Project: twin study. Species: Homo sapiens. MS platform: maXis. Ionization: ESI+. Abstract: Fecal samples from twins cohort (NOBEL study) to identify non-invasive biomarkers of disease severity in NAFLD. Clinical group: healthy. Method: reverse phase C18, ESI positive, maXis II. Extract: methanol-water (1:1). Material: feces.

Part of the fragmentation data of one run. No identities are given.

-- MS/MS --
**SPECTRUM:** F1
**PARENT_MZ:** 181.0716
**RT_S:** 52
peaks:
181.0694/100.0
124.0487/21.3
139.9602/7.0
84.0765/6.8
110.9584/6.8
97.9716/6.6
158.0448/5.9
159.9743/5.2
125.0527/3.8
107.9467/2.5

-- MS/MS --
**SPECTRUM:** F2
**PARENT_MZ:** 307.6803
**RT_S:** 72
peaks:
307.6812/100.0
175.1231/19.7
306.1789/18.6
306.0898/12.2
136.0420/10.8
86.0953/10.6
176.0660/10.6
130.0634/10.0
299.1676/10.0
162.1128/9.7
183.1160/9.2
273.1467/9.2
239.1213/8.9
299.6767/8.9
229.1042/8.6
267.0323/8.6
290.8868/8.3
84.0802/7.8
193.0925/7.5
227.1183/7.5
298.1787/7.5
177.9363/7.2
256.1414/7.2
147.0475/6.9
176.1273/6.9
194.0957/6.9
170.0607/6.7
133.0612/6.4
144.0846/6.4
190.0595/6.4
191.1039/6.4
252.1370/6.4
157.1066/6.1
161.0832/6.1
184.1189/6.1
180.1033/5.8

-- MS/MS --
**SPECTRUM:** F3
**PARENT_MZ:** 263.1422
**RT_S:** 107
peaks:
104.0506/100.0
263.1438/62.4
246.1132/21.5
87.0985/16.1
217.1464/16.1
215.1408/15.1
261.1280/14.4
189.0840/13.4
210.9556/12.8
248.1610/12.4
86.0926/11.7
221.7829/11.1
245.0346/11.1
260.2053/10.7
188.0689/10.4
199.1083/10.1
186.1749/9.7
143.0383/9.4
84.0825/9.1
159.0689/8.7
173.1229/8.7
84.0422/8.1
185.1655/8.1

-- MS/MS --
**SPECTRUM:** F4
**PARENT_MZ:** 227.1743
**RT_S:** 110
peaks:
227.1772/100.0
129.1027/14.0
124.0745/12.5
151.0290/12.1
163.9450/11.8
146.9780/11.4
112.0804/11.0
96.0791/10.7
158.0168/9.9
195.1407/9.9
159.1005/9.2
149.0959/8.8
207.0254/8.1
136.0730/7.7
144.9595/7.7
120.0762/7.4
165.0734/7.4
196.0315/7.4
204.9607/7.4
222.1250/6.6

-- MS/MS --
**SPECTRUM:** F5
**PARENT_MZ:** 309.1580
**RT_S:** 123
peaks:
309.1560/100.0
275.0921/38.7
225.0786/25.5
280.1245/22.6
261.0857/11.7
130.0667/11.6
136.0839/11.6
191.1166/11.6
181.0506/11.2
272.1673/9.4
215.1359/8.1
259.0413/8.1
173.0531/7.3
305.6693/7.0
157.0282/6.4
300.1560/6.2
173.1243/6.1
203.0813/6.1
187.1379/5.9
226.1329/5.9
277.0397/5.9
178.0854/5.7
217.0978/5.7
226.0924/5.7
94.0620/5.5
175.0813/5.5
307.1409/5.5
144.1292/5.3
167.0873/5.3
174.1289/5.3
82.0214/5.1
146.0570/5.1
290.1626/5.1
307.1147/5.1

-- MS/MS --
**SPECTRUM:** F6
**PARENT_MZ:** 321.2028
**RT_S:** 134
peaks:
84.0804/100.0
215.1403/73.0
129.1007/37.4
224.1773/37.0
86.0946/35.7
181.0925/32.7
136.0765/32.0
240.1509/24.9
251.1488/20.9
157.1301/19.5
185.0955/19.5
269.1611/19.5
238.1192/18.5
250.1953/17.2
185.1332/16.5
159.0937/16.2
313.2219/16.2
150.0513/15.5
229.0947/15.5
312.6885/15.5
210.0764/14.5
301.0732/14.5
214.1848/13.5
152.1376/12.8
130.0462/12.5
138.0925/12.5
170.0553/12.1
167.1127/11.8
217.1439/11.5
197.1640/11.1
299.1710/11.1
312.1198/11.1
88.0184/10.1
241.1614/10.1

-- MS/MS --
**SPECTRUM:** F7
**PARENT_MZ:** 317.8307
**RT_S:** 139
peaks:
175.1175/100.0
136.0729/73.9
86.0950/62.3
130.0622/57.4
272.1669/53.9
223.1095/53.6
159.0896/50.6
170.0589/42.3
317.8303/39.7
303.1424/36.8
311.8261/35.5
244.1611/32.3
316.1207/31.6
129.0609/29.7
175.0699/28.4
219.1353/27.4
112.0838/27.1
299.1730/26.8
120.0792/25.2
147.0755/24.8
305.1348/24.8
140.0788/24.5
315.1498/23.5
316.1968/22.3
130.0925/21.6
102.0534/21.3
307.6845/21.3
309.1640/21.0
274.1370/20.6
316.1743/20.3
289.1516/19.4
301.1191/19.0

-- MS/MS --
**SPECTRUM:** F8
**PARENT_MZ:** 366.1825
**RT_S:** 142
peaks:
84.0782/100.0
207.1118/85.7
86.0956/56.6
120.0775/50.8
110.0732/49.2
104.0524/41.8
356.1997/40.7
202.1028/39.1
132.0983/36.0
364.1466/34.9
255.0973/28.0
347.1190/27.0
122.0589/25.9
323.1634/25.4
335.6719/24.9
84.0451/24.3
244.0756/22.2
139.0403/21.2
293.1836/21.2
349.1179/21.2
198.0933/20.6
216.1267/20.6
221.1355/20.6
229.1471/20.1
146.0371/19.6
219.0339/18.5
258.1330/18.5
279.1387/18.5
136.0511/18.0
136.0773/18.0
161.1019/18.0
276.0913/18.0
281.1802/18.0
295.1598/18.0
327.1961/18.0
105.0565/17.4

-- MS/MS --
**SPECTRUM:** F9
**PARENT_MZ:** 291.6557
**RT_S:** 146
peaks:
198.0906/100.0
278.0547/74.8
221.0650/73.8
226.0771/66.0
207.0774/63.1
131.1293/58.3
290.1337/57.3
165.0686/50.5
146.0623/49.5
170.0977/47.6
181.0599/45.6
187.0993/44.7
174.0555/42.7
91.0521/41.7
244.0908/37.9
222.0732/35.9
265.0820/35.0
224.0909/34.0
259.1113/34.0
110.0684/33.0
213.0189/32.0
246.0845/32.0
280.0670/32.0
194.0625/31.1
201.0671/31.1
127.0319/30.1
159.0957/30.1
239.1639/30.1
254.0703/30.1
81.0676/28.2
98.0579/28.2
105.0689/28.2
193.0430/28.2
84.0809/27.2
161.0643/26.2
244.1647/26.2

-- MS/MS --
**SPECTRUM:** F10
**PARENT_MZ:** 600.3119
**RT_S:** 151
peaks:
426.2438/100.0
86.0964/71.4
554.3013/40.3
127.0469/31.9
213.0976/31.9
235.1051/26.2
136.0717/25.4
598.2603/25.4
120.0830/24.2
226.0883/23.4
555.2984/23.4
183.1100/23.0
311.1966/22.6
216.1429/22.2
173.0900/21.8
383.1653/21.8
144.0781/21.0
244.1129/21.0
219.1635/20.6
586.2361/20.6
313.1844/19.8
170.0592/19.4
583.2912/19.0
158.0616/18.5
172.1084/18.5
228.1330/18.5
342.0714/18.5
137.0215/18.1
212.1397/18.1
238.0761/18.1
263.1053/18.1
297.1053/18.1
201.1254/17.7
312.2269/17.7
315.1621/17.7
331.1541/17.7

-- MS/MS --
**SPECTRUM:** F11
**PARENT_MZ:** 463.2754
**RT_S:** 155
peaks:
187.1077/100.0
120.0794/72.9
86.0949/56.7
137.0586/43.0
312.1227/33.7
215.1392/23.7
233.0874/22.6
257.1677/21.1
205.0979/20.7
247.1020/20.7
84.0779/20.0
201.1032/20.0
167.0685/18.9
84.0420/18.5
328.1761/18.5
172.0623/17.8
219.0761/17.0
461.2404/17.0
461.7328/17.0
329.1592/16.3
404.7367/16.3
461.1386/16.3
166.0850/15.9
255.1324/15.6
306.1012/15.2
365.1495/15.2
427.1373/15.2
186.0923/14.4
207.0975/14.4
231.1029/14.4
386.1945/14.4
207.1128/14.1
119.0605/13.7
237.1161/13.7
348.1558/13.7
117.0624/13.3

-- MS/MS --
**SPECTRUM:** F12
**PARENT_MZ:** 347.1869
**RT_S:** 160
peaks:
347.1864/100.0
147.0439/90.8
304.1994/29.4
84.0786/27.9
148.0488/26.7
133.0660/26.3
289.1782/23.3
161.0672/22.9
136.0749/21.8
143.0861/21.0
131.0653/20.2
213.0643/18.7
161.0531/17.9
224.1128/17.9
159.1143/17.6
299.1045/17.6
131.0842/17.2
164.0583/16.4
239.1227/16.4
223.1174/16.0
302.1211/16.0
130.0823/15.6
149.1025/15.6
151.0342/15.6
213.1237/15.6
225.1320/15.6
132.0749/15.3
345.1475/15.3
247.1090/14.5
305.0697/14.5
118.0667/14.1
149.0529/14.1
252.1144/14.1
146.1157/13.7
181.0710/13.7
196.0779/13.7

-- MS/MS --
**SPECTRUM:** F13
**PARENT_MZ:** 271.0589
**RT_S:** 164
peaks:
271.0595/100.0
169.0662/18.9
141.0722/16.3
250.1173/12.5
211.0891/11.7
244.1374/11.0
124.0751/10.2
168.0592/10.2
227.0654/9.9
269.1243/9.9
145.0648/9.5
166.1019/9.5
239.1648/9.5
156.0945/9.1
233.1173/9.1
120.0806/8.3
205.1199/8.3
110.0563/8.0
216.0698/8.0
146.1625/7.6
165.0645/7.2
170.0638/7.2
121.0761/6.8
153.0162/6.4
155.0614/6.1
195.1368/6.1
97.0595/5.3
237.0592/4.5
243.1501/4.5
246.0889/4.2

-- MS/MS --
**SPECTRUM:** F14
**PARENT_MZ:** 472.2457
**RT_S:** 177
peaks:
472.2443/100.0
345.1444/33.0
287.1395/15.7
470.2246/9.2
347.1613/8.4
329.1521/5.1
348.1563/4.8
228.1118/4.6
213.1211/4.4
419.0750/4.2
146.0992/4.1
231.0973/3.9
299.1422/3.6
330.1322/3.6
454.2546/3.6
341.1550/3.5
161.0603/3.3
454.2010/3.3
469.3484/3.3
469.2399/3.2
273.2147/3.1
86.0959/2.9
184.0969/2.9
318.1537/2.9
214.1093/2.9
83.0829/2.8
168.0730/2.7
285.1228/2.7
310.1003/2.7
423.1844/2.7
434.0480/2.7
452.1951/2.7
453.1456/2.7
470.1239/2.7
163.1098/2.7
217.1279/2.7

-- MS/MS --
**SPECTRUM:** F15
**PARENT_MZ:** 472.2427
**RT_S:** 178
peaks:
472.2470/100.0
287.1382/25.9
345.1445/22.7
347.1519/18.6
469.2879/13.0
469.2502/11.3
348.1661/10.6
178.1221/9.5
194.0774/8.4
240.0993/8.4
269.1307/8.3
168.0838/7.4
215.1088/7.1
226.0645/7.1
346.1845/7.1
470.2120/7.0
222.1237/6.9
289.1133/6.7
412.2269/6.4
329.1527/6.3
467.2393/6.3
470.2714/6.3
470.3070/6.3
213.1004/6.2
283.0955/6.2
166.0829/6.0
284.1354/6.0
255.2074/5.9
253.1332/5.7
470.1554/5.7
250.1292/5.6
261.1732/5.6
447.2104/5.3
130.0720/5.2
247.1526/5.2
327.1366/5.2

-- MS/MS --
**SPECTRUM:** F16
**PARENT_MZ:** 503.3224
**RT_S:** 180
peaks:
257.1844/100.0
120.0794/22.1
213.1217/17.8
211.1451/14.3
380.3431/11.8
251.1065/11.4
369.1410/10.5
301.1511/9.7
344.1802/9.7
165.0618/9.1
308.1698/9.1
219.1765/8.9
149.0667/8.5
144.0790/8.3
87.0456/8.1
500.2882/8.1
404.2524/7.8
162.1058/7.4
311.1655/7.4
342.1064/7.4
197.1359/7.2
232.1599/7.2
323.1496/7.2
455.2256/7.2
205.0577/7.0
247.1445/7.0
357.2205/7.0
120.0639/6.8
201.1331/6.8
309.1330/6.6
367.1421/6.6
452.1794/6.6
333.2301/6.4
335.1616/6.4
482.3037/6.4
121.0842/6.2

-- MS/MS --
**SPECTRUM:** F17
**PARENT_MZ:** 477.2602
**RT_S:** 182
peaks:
345.2171/100.0
327.2066/21.3
285.1979/20.3
86.0945/19.0
104.1085/18.8
142.0582/16.2
167.0696/14.0
157.0987/13.7
184.0707/13.7
328.2110/13.7
116.0436/13.2
206.0678/12.7
299.2173/12.4
252.1057/11.9
475.2034/11.9
185.0791/11.2
173.0694/10.7
198.0483/10.7
184.0546/10.4
346.2255/10.4
357.2856/10.4
178.0692/9.4
282.1913/9.4
158.0557/9.1
315.1729/9.1
159.0656/8.9
171.0614/8.9
354.2345/8.9
123.0535/8.6
186.0845/8.6
170.0567/8.4
174.1039/8.4
198.0848/8.4
201.0602/8.4
285.0975/8.4
187.0890/8.1

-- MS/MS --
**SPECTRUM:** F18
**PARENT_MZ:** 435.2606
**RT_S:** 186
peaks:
207.1114/100.0
151.1212/48.9
229.1509/19.3
144.0413/17.4
179.1166/14.7
116.0701/13.7
292.1988/12.2
208.1177/11.2
317.1096/8.0
152.1212/7.0
212.1043/6.8
320.1889/6.6
137.0714/6.5
189.0499/4.8
111.0643/4.6
151.0855/4.5
187.0740/4.4
293.2066/4.4
157.0538/4.3
204.1022/4.3
433.2166/4.3
126.0436/4.1
134.0928/4.1
238.0881/4.1
332.3141/4.1
154.0878/4.0
169.0925/4.0
93.0541/3.9
139.0354/3.9
198.0945/3.7
245.1066/3.7
230.1478/3.6
433.3351/3.6
135.0901/3.5
191.1110/3.5
224.1458/3.5

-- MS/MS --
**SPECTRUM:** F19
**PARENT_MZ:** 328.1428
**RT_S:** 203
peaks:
328.1424/100.0
298.1290/58.2
268.1216/22.1
238.1088/13.4
245.1158/9.5
208.1012/7.8
202.0986/6.9
203.1110/6.3
269.1559/6.1
215.0986/6.0
259.1238/6.0
257.1158/5.3
299.1318/5.3
188.0877/5.0
239.1204/4.6
313.1834/4.6
165.0723/4.5
217.2102/4.4
239.8482/4.3
308.2189/4.3
166.0559/3.8
267.1568/3.8
289.1374/3.8
174.0708/3.7
194.0806/3.7
204.1123/3.7
275.1215/3.7
179.0603/3.6
207.0856/3.6
287.1312/3.5
292.1350/3.5
119.0351/3.4
201.0900/3.4
270.1188/3.3
209.1082/3.2
229.1004/3.2

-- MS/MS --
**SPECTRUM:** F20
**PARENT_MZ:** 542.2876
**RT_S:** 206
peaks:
162.1111/100.0
483.2137/14.8
163.1127/11.6
542.2881/11.6
86.0956/4.6
174.0930/4.5
297.1233/3.6
539.3112/3.6
107.0788/3.3
245.0438/3.3
84.0865/3.1
110.0689/3.1

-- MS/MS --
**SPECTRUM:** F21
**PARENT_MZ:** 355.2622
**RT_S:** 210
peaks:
355.2648/100.0
115.0749/23.0
107.0847/21.4
177.1292/16.3
147.1169/15.9
119.0913/15.5
210.1716/14.3
275.1366/14.3
301.1216/14.3
93.0715/13.5
168.0872/13.1
238.1220/13.1
245.1538/13.1
139.1144/12.3
331.9475/12.3
125.0836/11.9
145.1018/11.5
201.1620/11.5
227.1502/11.1
349.2779/11.1
95.0797/10.7
243.1486/10.7
211.1374/10.3
219.1337/9.9
241.1691/9.9
124.1102/9.5
226.1694/9.5
335.2669/9.5
351.1329/9.5
121.0969/9.1
195.1412/9.1
239.1785/9.1
247.1606/9.1
289.1595/9.1
123.0787/8.7
213.1626/8.7

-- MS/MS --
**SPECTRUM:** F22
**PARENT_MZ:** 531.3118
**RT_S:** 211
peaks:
531.3079/100.0
529.2758/20.7
408.7592/17.2
85.0354/15.9
233.1518/15.5
297.1170/14.8
253.1998/12.8
124.0677/11.4
125.0710/11.4
345.1536/11.0
130.0914/10.3
268.1289/10.3
410.1081/10.3
428.2955/10.3
119.0475/9.7
301.1468/9.7
309.1969/9.7
335.2053/9.7
207.0710/9.3
147.1161/9.0
332.1913/9.0
363.2585/9.0
399.0974/9.0
466.2228/9.0
85.0161/8.6
223.0657/8.6
293.1038/8.6
327.2285/8.6
528.2463/8.6
177.0903/8.3
235.1431/8.3
351.1704/8.3
353.0903/8.3
411.3274/8.3
119.0912/7.9
184.0788/7.9

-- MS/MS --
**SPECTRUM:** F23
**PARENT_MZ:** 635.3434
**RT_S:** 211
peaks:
589.3001/100.0
346.1936/37.4
299.1406/35.1
590.3076/32.4
464.2148/28.7
465.2207/21.8
301.1534/21.4
347.1981/14.9
392.1966/13.7
333.1894/13.7
406.2107/12.9
421.2307/12.1
348.2100/12.0
466.2205/10.5
334.1887/9.0
405.2048/8.8
318.1582/8.7
331.1723/7.8
286.1346/6.3
344.1708/6.3
224.1063/6.1
255.1120/6.1
300.1397/6.0
229.1300/5.7
447.2122/5.6
393.2025/5.4
591.3141/5.4
314.1378/5.3
199.1426/5.0
529.2770/5.0
214.1319/4.8
333.1523/4.8
197.1032/4.6
332.1721/4.4
241.1364/4.3
316.1370/4.3

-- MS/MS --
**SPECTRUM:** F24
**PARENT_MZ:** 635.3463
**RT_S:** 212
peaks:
589.3025/100.0
590.3068/36.1
464.2190/18.8
465.2269/14.2
299.1432/10.3
333.1837/9.2
301.1550/8.2
346.1911/8.0
348.2077/7.7
406.2166/7.4
591.3093/5.6
405.2061/4.8
229.1366/4.7
347.1962/4.5
421.2297/4.1
466.2184/3.7
303.1335/3.3
260.1469/3.3
587.2982/3.2
211.1220/3.1
304.1440/3.0
332.1792/3.0

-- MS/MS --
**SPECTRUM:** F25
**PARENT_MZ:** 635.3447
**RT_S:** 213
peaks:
589.3022/100.0
346.1902/45.6
301.1537/41.6
590.3035/40.6
465.2245/22.3
299.1389/21.9
333.1853/20.6
464.2154/19.8
406.2070/16.6
245.1226/13.9
273.1545/13.7
347.2013/13.7
334.1891/13.0
348.2043/12.4
319.1624/12.2
300.1429/10.9
332.1704/10.5
587.2910/10.5
318.1588/10.3
331.1130/9.4
421.2192/9.4
185.1032/9.2
572.2976/9.2
450.2078/8.8
330.1625/8.0
344.1783/8.0
420.2029/8.0
229.1335/7.8
345.1654/7.6
393.1965/7.6
211.0876/7.4
316.1453/7.4
464.1705/7.3
466.2323/7.3
186.0839/7.1
290.1308/7.1

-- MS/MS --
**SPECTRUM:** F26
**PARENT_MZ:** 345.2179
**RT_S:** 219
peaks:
345.2186/100.0
285.1926/18.5
219.0763/14.2
184.0750/6.7
206.0683/6.3
94.0312/6.1
207.0742/5.5
146.0587/5.4
185.0676/5.3
77.0047/5.2
284.2045/5.0
326.2591/3.6
147.0531/3.4
216.0650/3.4
162.0563/3.4
170.0568/3.1
328.1837/3.1
325.2557/2.6
144.0626/2.6
205.0748/2.6
132.0678/2.5
286.2010/2.4
122.0293/2.3
187.0935/2.3
220.0792/2.3
250.1883/2.3
289.1667/2.3
199.0803/2.2
201.0833/2.1
155.0920/2.0
312.1792/2.0
81.0677/1.9
173.0754/1.9
177.0606/1.9
286.1488/1.9
141.0702/1.8

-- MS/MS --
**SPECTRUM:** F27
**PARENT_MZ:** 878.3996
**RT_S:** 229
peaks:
308.1253/100.0
309.1300/15.5
326.1353/15.1
593.2646/9.0
310.1365/5.4

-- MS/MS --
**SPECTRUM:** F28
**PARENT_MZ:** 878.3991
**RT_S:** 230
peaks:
308.1263/100.0
309.1319/26.2
326.1360/22.0
310.1260/7.7
593.2614/7.2
297.1246/5.0
482.2279/4.3
349.1435/3.6
594.2604/3.2

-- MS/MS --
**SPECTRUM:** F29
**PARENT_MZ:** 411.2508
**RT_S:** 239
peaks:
411.2552/100.0
119.0820/15.7
136.0745/13.7
354.1743/12.0
122.1116/11.6
203.1049/11.2
79.0550/10.8
303.2174/10.8
281.1841/10.4
175.1525/10.0
305.1785/10.0
102.9840/9.6
117.0216/9.2
171.1272/9.2
190.9488/8.8
335.1139/8.4
325.2322/7.6
361.2035/7.6
183.1641/7.2
365.2028/7.2
356.2279/6.4
374.2395/6.4
409.2345/6.4
148.0893/6.0
341.2311/6.0
109.0628/5.2
179.0871/4.4

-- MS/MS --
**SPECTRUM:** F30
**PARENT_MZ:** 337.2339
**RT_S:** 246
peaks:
337.2297/100.0
335.2231/21.8
225.1793/10.9
325.7321/9.5
227.0297/8.4
275.1704/7.7
149.1010/7.0
177.0493/6.7
304.2063/6.3
307.2366/6.3
191.0707/6.0
317.1822/5.3
335.0943/3.9

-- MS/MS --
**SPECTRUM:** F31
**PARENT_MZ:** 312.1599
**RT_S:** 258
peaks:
227.0709/100.0
312.1607/52.0
169.0636/30.9
141.0676/23.7
228.0735/18.9
112.0738/13.0
197.0597/13.0
131.0486/9.4
199.0766/9.1
293.2064/5.6
86.0983/4.1
200.0763/3.2
115.0490/3.1

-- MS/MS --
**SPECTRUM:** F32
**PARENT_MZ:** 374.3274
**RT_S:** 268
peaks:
374.3295/100.0
255.2331/73.5
256.2386/12.6
372.3059/3.6
343.2207/2.4

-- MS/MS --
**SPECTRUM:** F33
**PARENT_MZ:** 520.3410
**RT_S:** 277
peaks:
184.0755/100.0
520.3438/91.1
104.1047/57.5
86.0935/21.6
517.3015/20.5
518.3857/18.2
433.2346/16.1
518.2569/13.7
107.0482/11.3
167.1060/10.6
214.9897/10.6
185.1402/10.3
272.1674/9.9
87.1001/9.2
97.0686/8.9
373.2572/8.6
211.1601/8.2
195.1073/7.9
499.3743/7.9
83.0843/7.5
185.0612/7.5
269.1068/7.5
81.0712/7.2
142.0820/7.2
173.1404/7.2
212.0394/6.8
501.3884/6.8
271.2130/6.5
502.3242/6.5
517.4821/6.5
135.0810/6.2
325.0054/6.2
339.2917/6.2
393.1526/5.8
503.3697/5.8
124.9790/5.5

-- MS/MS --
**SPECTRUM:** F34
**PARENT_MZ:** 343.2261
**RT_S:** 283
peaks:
343.2263/100.0
277.1887/28.6
203.1963/17.7
235.0702/14.1
284.3027/14.1
97.0973/13.6
266.2987/13.6
253.1125/12.3
154.9431/10.9
196.9204/10.5
138.0630/9.5
259.0927/9.5
143.1224/9.1
278.1815/9.1
313.2227/8.6
208.0829/7.7
303.1721/7.7
136.9326/6.4
283.2624/5.9
280.0098/5.0

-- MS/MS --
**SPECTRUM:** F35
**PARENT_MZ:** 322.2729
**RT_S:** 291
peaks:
322.2713/100.0
303.2771/13.6
85.0259/7.2
303.0910/6.0
165.1298/4.9

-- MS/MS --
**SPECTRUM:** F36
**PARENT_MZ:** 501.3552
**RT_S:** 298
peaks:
501.3541/100.0
499.3770/19.0
499.3394/8.2
158.1076/5.1
411.3301/4.5
92.0480/4.4
195.0666/4.0
147.1129/3.8
253.0904/3.7
171.0791/3.6
155.1051/3.4
223.1704/3.4
274.1493/3.4
447.3391/3.3
487.3383/3.1
390.2081/2.8
157.0841/2.7
317.2057/2.7
84.0803/2.6
263.2251/2.6
344.2239/2.6
449.2621/2.6
498.3854/2.6
494.2985/2.4
318.2068/2.3
219.0778/2.0
440.8356/2.0
459.2290/1.8

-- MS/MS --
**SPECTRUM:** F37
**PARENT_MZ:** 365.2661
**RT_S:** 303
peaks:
365.2618/100.0
125.0737/17.6
333.6552/13.8
347.2675/12.1
327.2073/10.0
186.9997/9.6
345.2898/9.2
362.2640/8.8
218.0917/8.4
253.0796/8.4
109.1009/7.9
345.3347/7.9
191.0655/7.5
261.0996/7.1
347.1719/7.1
319.9080/6.7
363.2496/5.9
326.1367/5.0

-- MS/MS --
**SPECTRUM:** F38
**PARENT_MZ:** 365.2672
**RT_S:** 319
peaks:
365.2691/100.0
178.0006/7.4
229.1955/7.2
143.0868/6.3
109.1001/5.9
341.2425/5.9
183.0385/5.4
285.2516/5.4
319.2265/5.4
92.0549/5.2
107.0867/5.2
189.1617/5.2
205.1869/5.0
161.1237/4.7
312.2753/4.5
346.2681/4.3
133.0988/4.1
151.0689/4.1
218.1965/4.1
320.2289/4.1
349.3264/4.1
201.1674/3.8
363.2495/3.6
115.0767/3.4
235.1627/3.4
81.0665/2.9
241.1923/2.9

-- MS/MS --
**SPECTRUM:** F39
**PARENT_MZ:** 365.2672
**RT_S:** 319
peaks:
365.2688/100.0
161.1262/8.2
175.0763/8.2
266.1284/7.7
363.3359/7.1
135.0541/6.9
298.2633/6.3
187.1341/6.1
165.0902/5.8
307.2618/5.8
363.2545/5.6
349.0709/5.3
229.1916/5.0
141.0682/4.5
228.9118/4.0
255.2133/2.9

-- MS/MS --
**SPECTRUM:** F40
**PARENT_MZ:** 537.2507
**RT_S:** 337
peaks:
537.2515/100.0
404.1997/18.4
419.2256/18.2
405.2070/15.5
403.1932/13.7
464.2115/12.0
478.2356/11.3
479.2420/10.8
463.2163/7.6
481.3693/6.3
420.2335/6.2
205.1057/5.5
418.2091/4.9
390.1703/4.3
389.1769/4.1
401.1783/3.8
501.1058/3.7
476.1455/3.6
235.1175/3.5
482.3638/3.4
406.2027/3.3
465.2200/3.3
493.2831/3.3
523.2070/3.1
391.2135/3.0
406.2268/3.0
219.0572/2.9
347.1335/2.9
462.2032/2.9
218.0867/2.8
267.0792/2.8
301.1755/2.8
511.2433/2.8
123.1141/2.7
194.9959/2.7
244.0808/2.7
